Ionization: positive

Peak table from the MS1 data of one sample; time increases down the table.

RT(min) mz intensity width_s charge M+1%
14.28 291.195 2.2e1 4 - -
14.28 537.186 2.2e1 3 - -
14.29 383.253 8.1e1 2 - -
14.29 1250.653 5.3e1 8 - -
14.29 655.404 4.2e1 5 - -
14.29 167.108 4.0e1 7 - -
14.29 563.396 2.8e1 6 - -
14.29 377.261 2.7e1 5 - -
14.29 665.401 2.0e1 6 - -
14.30 597.396 6.5e1 4 - -
14.30 619.428 5.7e1 4 - -
14.30 317.212 5.0e1 6 - -
14.30 245.227 4.3e1 6 - -
14.30 449.254 4.2e1 9 - -
14.30 365.249 3.4e1 7 - -
14.30 561.337 3.3e1 5 - -
14.30 299.200 3.1e1 4 - -
14.30 654.407 2.9e1 3 - -
14.31 625.330 5.9e1 5 - -
14.31 598.405 4.8e1 6 - -
14.31 141.984 3.9e1 8 - -
14.31 639.395 3.8e1 6 - -
14.31 631.387 3.1e1 4 - -
14.31 1252.652 2.9e1 4 - -
14.31 642.451 2.0e1 5 - -
14.32 383.257 8.2e1 3 - -
14.32 355.284 5.4e1 6 - -
14.32 639.407 3.3e1 7 - -
14.32 182.963 2.5e1 6 - -
14.32 338.271 2.1e1 6 - -
14.32 483.267 5.2e1 5 - -
14.32 656.410 2.2e1 3 - -
14.32 395.259 2.0e1 4 - -
14.33 449.264 3.8e1 5 - -
14.33 381.235 2.2e1 6 - -
14.35 270.596 2.9e1 4 - -
14.36 302.978 2.6e1 5 - -
14.37 182.968 2.4e1 3 - -
14.38 541.192 8.3e1 5 - -
14.38 487.354 2.5e1 4 - -
14.38 145.956 2.5e1 30 - -
14.38 142.992 2.0e1 14 - -
14.40 417.246 2.7e1 3 - -
14.40 186.978 2.6e1 6 - -
14.42 182.964 2.7e1 4 - -
14.43 141.987 4.0e1 6 - -
14.43 987.528 3.9e1 9 1 85
14.43 141.000 3.0e1 5 - -
14.43 1021.465 3.8e1 5 - -
14.43 337.269 2.4e1 6 - -
14.44 483.276 5.8e1 7 - -
14.44 290.609 3.3e1 9 2 39
14.46 449.261 4.6e1 5 - -
14.46 243.886 4.5e1 18 - -
14.46 367.191 2.6e1 5 - -
14.46 633.423 2.4e1 7 - -
14.46 502.227 2.2e1 8 - -
14.47 537.188 3.2e1 5 - -
14.48 542.199 2.6e1 6 - -
14.49 543.186 3.4e1 6 - -
14.49 367.183 3.0e1 3 - -
14.49 1021.444 4.4e1 11 - -
14.49 115.964 2.3e1 12 - -
14.50 291.605 2.0e1 10 - -
14.51 186.981 3.2e1 19 - -
14.52 312.263 6.4e1 15 - -
14.52 639.123 4.1e1 10 1 37
14.53 967.550 4.3e1 6 - -
14.53 527.234 4.2e1 18 - -
14.53 537.191 3.1e1 2 - -
14.53 680.476 2.9e1 5 - -
14.54 988.526 2.9e1 5 - -
14.54 290.611 4.5e1 21 - -
14.54 542.189 4.1e1 6 - -
14.54 511.224 3.6e1 17 - -
14.54 485.291 2.6e1 4 - -
14.55 758.510 3.8e1 7 1 47
14.55 417.239 2.5e1 6 - -
14.56 540.190 6.6e1 16 - -
14.56 284.910 2.0e1 4 - -
14.57 271.092 6.3e1 9 - -
14.57 947.529 2.7e1 11 - -
14.58 512.235 2.1e1 6 - -
14.59 243.886 4.5e1 18 - -
14.59 512.229 2.2e1 11 - -
14.60 613.217 2.2e1 7 - -
14.60 302.979 4.9e1 13 - -
14.60 685.128 3.0e1 4 - -
14.60 1022.472 2.8e1 16 - -
14.60 511.729 2.1e1 5 - -
14.60 223.989 2.1e1 21 - -
14.61 312.260 6.2e1 5 - -
14.62 616.417 4.8e1 5 - -
14.62 542.195 4.3e1 7 - -
14.62 988.520 3.8e1 12 - -
14.62 947.520 2.9e1 4 - -
14.62 352.327 2.7e1 3 - -
14.63 468.451 2.4e1 7 - -
14.64 449.263 7.7e1 4 - -
14.65 966.535 4.7e1 14 - -
14.65 1024.454 2.2e1 9 - -
14.65 566.571 2.0e1 7 - -
14.65 721.370 3.0e1 4 - -
14.65 182.966 2.8e1 17 - -
14.65 1101.557 2.7e1 3 - -
14.65 367.622 2.7e1 5 - -
14.65 484.269 2.0e1 10 - -
14.66 654.331 8.7e1 4 - -
14.66 737.373 6.9e1 4 - -
14.66 497.313 6.2e1 11 - -
14.66 660.300 5.6e1 3 - -
14.66 636.295 4.2e1 4 - -
14.66 639.409 4.0e1 5 - -
14.66 724.381 3.4e1 4 - -
14.66 1318.671 2.7e1 3 - -
14.66 692.442 2.6e1 3 - -
14.67 497.308 8.3e1 5 - -
14.67 615.402 6.7e1 7 - -
14.67 705.381 5.0e1 11 1 42
14.67 1249.654 2.5e1 3 - -
14.68 483.270 7.9e1 23 - -
14.68 600.414 5.6e1 8 1 50
14.68 624.320 5.5e1 9 - -
14.68 754.516 5.3e1 7 1 54
14.68 384.186 3.3e1 4 - -
14.68 812.372 2.1e1 5 - -
14.68 624.649 2.0e1 5 - -
14.69 625.318 6.5e1 9 2 39
14.69 665.366 4.6e1 4 - -
14.69 141.985 4.0e1 15 - -
14.69 734.430 3.8e1 8 - -
14.69 269.174 3.5e1 4 - -
14.69 624.812 3.5e1 7 - -
14.69 747.411 2.8e1 4 - -
14.69 335.256 2.6e1 3 - -
14.70 383.183 6.1e1 7 2 40
14.70 754.504 5.1e1 8 - -
14.71 314.280 5.3e1 6 - -
14.71 969.565 2.9e1 4 - -
14.71 947.511 2.3e1 4 - -
14.71 272.092 2.3e1 12 - -
14.71 607.177 2.0e1 10 - -
14.71 271.096 7.6e1 21 - -
14.71 615.409 6.0e1 15 - -
14.71 1021.458 6.0e1 17 - -
14.72 511.229 3.1e1 6 - -
14.72 381.244 3.0e1 7 - -
14.72 536.187 2.6e1 4 - -
14.72 687.119 2.6e1 4 - -
14.73 467.270 8.5e1 18 - -
14.73 542.189 5.2e1 8 - -
14.73 968.567 3.1e1 4 - -
14.74 449.259 8.3e1 14 - -
14.74 270.596 4.5e1 22 - -
14.74 494.475 2.7e1 4 - -
14.75 987.524 8.5e1 19 - -
14.75 485.286 5.0e1 25 - -
14.75 243.887 4.8e1 6 - -
14.75 508.272 3.7e1 11 - -
14.75 641.123 3.3e1 14 - -
14.75 512.230 3.1e1 8 2 59
14.75 692.450 2.5e1 4 - -
14.76 527.227 3.6e1 7 - -
14.76 728.478 2.7e1 5 - -
14.76 304.972 2.3e1 6 - -
14.76 749.453 2.3e1 6 - -
14.76 271.092 7.4e1 6 - -
14.76 1023.460 5.1e1 24 - -
14.76 738.464 2.4e1 3 - -
14.77 990.554 2.9e1 5 - -
14.77 622.635 2.5e1 4 - -
14.78 967.554 7.0e1 18 1 55
14.78 639.123 5.1e1 17 1 37
14.78 542.197 4.5e1 4 - -
14.78 687.131 3.1e1 3 - -
14.78 559.398 2.9e1 5 - -
14.78 703.443 2.4e1 4 - -
14.79 673.430 8.7e1 13 1 61
14.79 502.219 3.4e1 22 2 45
14.79 665.357 3.2e1 3 - -
14.79 291.609 2.8e1 17 - -
14.79 1022.452 2.7e1 10 - -
14.79 655.395 2.6e1 5 - -
14.79 747.397 2.3e1 4 - -
14.79 618.595 2.3e1 9 - -
14.79 536.513 2.2e1 4 - -
14.79 480.454 2.0e1 4 - -
14.80 691.441 5.5e1 8 - -
14.80 354.342 4.4e1 4 - -
14.80 689.483 4.4e1 5 - -
14.80 636.638 2.4e1 8 - -
14.81 509.425 6.8e1 5 - -
14.81 988.528 4.3e1 11 - -
14.81 607.179 2.9e1 10 - -
14.81 851.532 2.7e1 6 - -
14.81 580.572 2.7e1 4 1 47
14.82 454.227 3.4e1 6 - -
14.82 142.993 2.2e1 11 - -
14.82 633.421 3.3e1 4 - -
14.82 554.566 2.8e1 11 - -
14.82 552.553 2.6e1 4 - -
14.82 1025.478 2.4e1 16 - -
14.82 532.472 2.2e1 4 - -
14.82 622.622 2.1e1 2 - -
14.83 143.961 5.8e1 5 - -
14.84 989.530 5.7e1 24 - -
14.84 527.237 4.2e1 12 - -
14.84 512.227 2.6e1 9 - -
14.85 685.122 3.0e1 13 - -
14.85 496.485 2.7e1 5 - -
14.86 566.557 2.4e1 4 - -
14.86 601.414 2.3e1 7 - -
14.86 564.545 2.3e1 3 - -
14.86 634.421 2.2e1 5 - -
14.86 704.692 2.0e1 6 - -
14.87 510.512 2.7e1 4 - -
14.87 604.584 2.6e1 6 1 62
14.87 524.513 2.5e1 4 - -
14.87 512.518 2.1e1 8 - -
14.87 302.978 7.1e1 14 - -
14.87 687.133 2.7e1 7 - -
14.88 449.261 5.9e1 6 - -
14.88 291.608 2.4e1 3 - -
14.89 594.590 2.1e1 6 - -
14.89 550.537 2.0e1 10 - -
14.90 594.602 3.0e1 6 - -
14.90 767.450 2.8e1 9 - -
14.91 483.267 3.5e1 3 - -
14.91 498.499 2.0e1 10 - -
14.92 536.521 3.0e1 4 - -
14.93 271.092 5.2e1 6 - -
14.93 606.597 2.8e1 12 - -
14.93 270.599 2.6e1 5 - -
14.93 622.619 2.5e1 4 - -
14.93 243.889 6.6e1 5 - -
14.93 508.478 3.6e1 12 - -
14.93 641.128 3.4e1 4 - -
14.93 1021.453 2.6e1 4 - -
14.93 291.615 2.1e1 3 - -
14.93 509.488 2.0e1 3 - -
14.94 141.987 5.8e1 4 - -
14.94 576.544 2.6e1 4 - -
14.94 590.560 2.1e1 8 - -
14.94 492.459 2.1e1 7 - -
14.94 536.188 2.1e1 6 - -
14.96 302.976 5.5e1 12 - -
14.96 543.201 5.2e1 12 - -
14.96 634.632 3.1e1 3 - -
14.96 967.565 2.8e1 5 - -
14.96 522.507 2.8e1 10 - -
14.96 649.400 2.1e1 5 - -
14.97 354.338 7.0e1 5 - -
14.97 186.981 4.2e1 18 - -
14.97 655.395 3.3e1 5 - -
14.97 377.320 2.9e1 4 - -
14.97 608.607 2.8e1 6 - -
14.97 429.257 2.4e1 4 - -
14.97 610.630 2.4e1 4 - -
14.97 618.586 2.3e1 6 - -
14.97 791.548 2.1e1 4 - -
14.98 599.415 8.1e1 17 - -
14.98 616.408 5.2e1 11 - -
14.98 449.267 4.7e1 4 - -
14.98 617.418 4.5e1 13 - -
14.98 527.230 3.9e1 7 - -
14.98 790.521 3.6e1 5 - -
14.98 571.471 2.7e1 8 - -
14.98 540.552 2.2e1 5 - -
14.98 263.238 6.9e1 4 - -
14.98 831.517 4.2e1 5 - -
14.98 245.884 3.4e1 7 - -
14.98 550.532 3.3e1 10 - -
14.98 640.396 3.2e1 7 - -
14.98 312.264 3.1e1 5 - -
14.98 642.474 2.3e1 8 - -
14.98 509.280 2.2e1 4 - -
14.98 245.226 2.2e1 4 - -
14.99 467.276 6.6e1 18 1 32
14.99 340.171 3.8e1 5 - -
14.99 552.541 3.7e1 10 - -
14.99 641.122 3.3e1 17 - -
14.99 520.488 3.0e1 8 - -
14.99 636.628 2.8e1 5 - -
14.99 650.653 2.7e1 5 - -
14.99 482.469 2.6e1 17 - -
14.99 223.987 2.6e1 7 - -
14.99 616.587 2.1e1 8 - -
14.99 494.472 2.0e1 4 - -
15.00 243.885 8.0e1 6 - -
15.00 534.491 3.4e1 4 - -
15.00 335.166 2.9e1 4 - -
15.00 281.255 2.7e1 4 - -
15.00 283.276 2.6e1 5 - -
15.01 336.327 4.8e1 5 - -
15.01 337.274 2.4e1 10 - -
15.02 282.277 8.0e1 7 1 30
15.02 616.418 5.1e1 7 - -
15.02 336.322 4.9e1 8 - -
15.02 713.481 4.8e1 9 - -
15.02 284.912 3.2e1 6 - -
15.02 433.232 2.8e1 8 - -
15.02 624.641 2.5e1 6 - -
15.03 551.425 3.5e1 4 - -
15.03 641.130 2.9e1 10 - -
15.03 632.609 2.5e1 15 - -
15.03 709.108 2.2e1 4 - -
15.03 544.203 2.1e1 5 - -
15.04 564.553 3.2e1 5 - -
15.04 619.594 2.1e1 4 - -
15.05 243.888 7.5e1 4 - -
15.05 182.965 5.0e1 11 - -
15.05 643.247 3.9e1 5 - -
15.05 574.534 3.4e1 6 - -
15.05 603.398 2.6e1 5 - -
15.05 483.267 2.5e1 5 - -
15.05 987.490 2.2e1 6 - -
15.06 622.265 5.2e1 3 - -
15.06 991.549 3.3e1 6 - -
15.06 598.459 2.9e1 11 - -
15.07 533.423 7.8e1 8 1 33
15.07 737.473 4.5e1 5 - -
15.07 508.479 3.9e1 4 - -
15.07 767.434 3.0e1 5 - -
15.07 634.623 2.7e1 7 - -
15.07 758.566 2.5e1 10 - -
15.07 546.509 2.5e1 4 - -
15.07 621.614 2.0e1 4 - -
15.08 730.513 4.6e1 9 - -
15.08 713.489 4.3e1 4 - -
15.08 566.569 3.9e1 11 - -
15.08 606.604 3.2e1 6 - -
15.08 539.540 2.8e1 3 - -
15.08 580.214 2.2e1 7 - -
15.09 976.569 5.4e1 10 - -
15.09 449.261 5.3e1 22 - -
15.09 138.980 3.5e1 5 - -
15.09 554.430 3.3e1 7 - -
15.09 634.633 2.9e1 5 - -
15.09 714.481 2.6e1 5 - -
15.09 243.883 8.0e1 6 - -
15.09 145.957 5.2e1 39 - -
15.09 636.628 3.1e1 6 - -
15.09 608.610 3.1e1 6 - -
15.09 611.472 2.9e1 9 - -
15.09 512.517 2.6e1 5 - -
15.09 674.642 2.2e1 4 - -
15.10 733.447 6.8e1 8 1 48
15.10 599.419 5.5e1 5 - -
15.10 970.615 3.2e1 5 - -
15.11 510.501 4.1e1 13 - -
15.11 291.268 3.3e1 5 - -
15.11 496.485 2.8e1 8 - -
15.11 967.561 2.3e1 3 - -
15.11 532.485 2.2e1 5 - -
15.12 186.981 5.7e1 15 - -
15.12 485.287 4.6e1 16 - -
15.12 101.070 4.5e1 5 - -
15.12 515.353 4.5e1 5 - -
15.12 604.582 3.3e1 16 - -
15.12 568.572 3.1e1 7 - -
15.12 138.982 2.9e1 6 - -
15.12 114.015 2.6e1 30 - -
15.13 243.887 8.0e1 12 - -
15.13 548.522 3.6e1 9 - -
15.13 580.587 3.3e1 8 - -
15.13 576.542 3.3e1 7 - -
15.13 618.599 2.9e1 8 - -
15.13 630.600 2.6e1 5 - -
15.13 453.784 2.6e1 7 - -
15.14 522.499 3.8e1 17 - -
15.14 559.377 3.8e1 6 - -
15.14 482.469 2.4e1 6 - -
15.14 466.260 2.4e1 5 - -
15.14 110.019 2.3e1 20 - -
15.14 156.991 2.2e1 3 - -
15.14 468.461 2.1e1 6 - -
15.14 302.979 5.5e1 10 - -
15.14 534.505 3.3e1 3 - -
15.14 100.958 2.9e1 10 - -
15.14 518.474 2.2e1 8 - -
15.14 572.506 2.0e1 6 - -
15.15 101.507 3.9e1 37 - -
15.15 660.641 2.8e1 12 - -
15.15 967.573 2.5e1 6 - -
15.16 542.213 4.1e1 12 - -
15.16 508.484 3.4e1 4 - -
15.16 765.478 2.7e1 3 - -
15.16 610.620 2.7e1 11 - -
15.17 117.962 2.9e1 30 - -
15.17 614.567 2.2e1 3 - -
15.18 100.011 6.6e1 32 - -
15.18 115.966 6.3e1 38 - -
15.18 510.498 4.5e1 3 - -
15.18 616.409 4.2e1 17 - -
15.18 580.574 3.9e1 6 - -
15.18 284.912 3.9e1 8 - -
15.18 633.418 3.7e1 9 1 57
15.18 618.416 3.4e1 3 - -
15.18 142.994 3.4e1 6 - -
15.18 526.540 2.6e1 4 - -
